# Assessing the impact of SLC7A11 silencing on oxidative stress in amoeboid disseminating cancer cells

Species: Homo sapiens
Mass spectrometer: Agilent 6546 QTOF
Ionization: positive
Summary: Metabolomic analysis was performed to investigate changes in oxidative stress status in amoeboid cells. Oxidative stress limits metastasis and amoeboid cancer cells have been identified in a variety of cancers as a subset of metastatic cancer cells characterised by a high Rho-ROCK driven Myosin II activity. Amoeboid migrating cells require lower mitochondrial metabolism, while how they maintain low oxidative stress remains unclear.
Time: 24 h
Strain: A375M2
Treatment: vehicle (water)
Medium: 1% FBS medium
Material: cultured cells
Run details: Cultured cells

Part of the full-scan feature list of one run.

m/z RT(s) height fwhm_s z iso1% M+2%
172.060 461 8.6e3 6 - - -
262.164 461 8.5e3 7 - - -
197.089 461 8.3e3 6 - - -
741.074 461 7.9e3 7 - - -
315.094 461 7.9e3 4 - - -
467.016 461 7.3e3 8 - - -
672.934 461 7.1e3 7 - - -
173.091 461 6.7e3 7 - - -
399.019 461 6.5e3 7 - - -
917.037 461 6.2e3 5 - - -
182.079 461 6.0e3 6 - - -
793.247 461 5.6e3 4 - - -
642.976 461 5.6e3 6 - - -
401.008 462 3.2e4 5 - - -
239.033 462 2.6e4 7 - - -
771.269 462 2.0e4 4 1 29 -
185.091 462 1.5e4 7 - - -
146.081 462 1.4e4 5 - - -
110.975 462 1.3e4 11 - - -
285.038 462 1.0e4 8 - - -
137.070 462 9.1e3 5 - - -
111.091 462 7.8e3 7 - - -
865.101 462 7.5e3 4 - - -
281.110 462 7.4e3 9 - - -
270.061 462 6.4e3 7 - - -
799.260 462 6.3e3 6 1 51 -
186.075 463 3.1e4 6 - - -
153.101 463 2.7e4 7 - - -
555.160 463 2.3e4 6 1 29 -
731.121 463 1.9e4 4 - - -
374.915 463 1.3e4 16 - - -
101.071 463 1.0e4 10 - - -
717.133 463 9.7e3 4 - - -
539.183 463 9.1e3 4 - - -
154.049 463 7.5e3 7 - - -
753.098 463 7.3e3 6 - - -
113.005 464 3.1e4 5 - - -
354.164 464 1.9e4 5 - - -
210.105 464 1.3e4 8 - - -
174.075 464 8.8e3 9 - - -
401.203 464 7.0e3 10 - - -
668.993 464 5.5e3 5 - - -
142.086 465 3.3e4 6 - - -
759.117 465 2.9e4 4 1 31 -
567.180 465 2.8e4 5 1 34 15
473.030 465 2.8e4 6 - - -
471.040 465 2.5e4 6 - - -
662.980 465 2.3e4 6 - - -
493.033 465 1.5e4 6 - - -
535.196 465 1.4e4 5 - - -
108.044 465 1.2e4 7 - - -
279.100 465 1.1e4 4 - - -
136.039 465 1.1e4 7 - - -
551.163 465 1.1e4 5 - - -
256.112 465 1.1e4 7 - - -
249.054 465 9.9e3 6 - - -
781.095 465 9.8e3 6 - - -
122.059 465 9.7e3 5 - - -
279.072 465 9.7e3 6 - - -
557.180 465 9.6e3 5 - - -
525.189 465 9.2e3 4 - - -
745.129 465 9.2e3 4 - - -
727.126 465 8.0e3 5 - - -
125.071 465 7.8e3 9 - - -
495.010 465 7.7e3 7 - - -
202.016 465 7.4e3 6 - - -
143.089 465 7.3e3 9 - - -
138.053 465 7.2e3 6 - - -
787.113 465 6.7e3 7 - - -
318.074 465 6.7e3 6 - - -
312.057 465 6.2e3 12 - - -
957.058 465 6.0e3 4 - - -
783.077 465 5.6e3 4 - - -
124.075 466 3.5e4 5 - - -
271.212 466 1.4e4 6 - - -
379.233 466 1.1e4 5 - - -
455.026 466 1.1e4 6 - - -
418.241 466 8.9e3 4 - - -
441.038 466 7.3e3 5 - - -
311.120 466 6.4e3 10 - - -
301.082 466 6.0e3 5 - - -
265.128 466 5.8e3 4 - - -
265.115 466 5.6e3 5 - - -
243.132 467 1.8e4 10 - - -
485.356 467 1.5e4 4 - - -
122.096 468 2.7e4 6 - - -
233.098 468 6.5e3 6 - - -
231.133 469 1.5e4 6 - - -
278.905 469 1.5e4 35 - - -
148.060 469 1.4e4 5 - - -
136.061 469 1.3e4 6 - - -
296.120 469 9.5e3 4 - - -
158.044 469 8.9e3 7 - - -
466.320 469 5.9e3 8 - - -
292.958 469 5.9e3 16 - - -
284.123 469 5.7e3 5 - - -
269.056 470 3.7e4 5 - - -
352.110 470 2.7e4 7 1 15 -
300.165 470 1.5e4 9 - - -
269.148 470 1.2e4 5 - - -
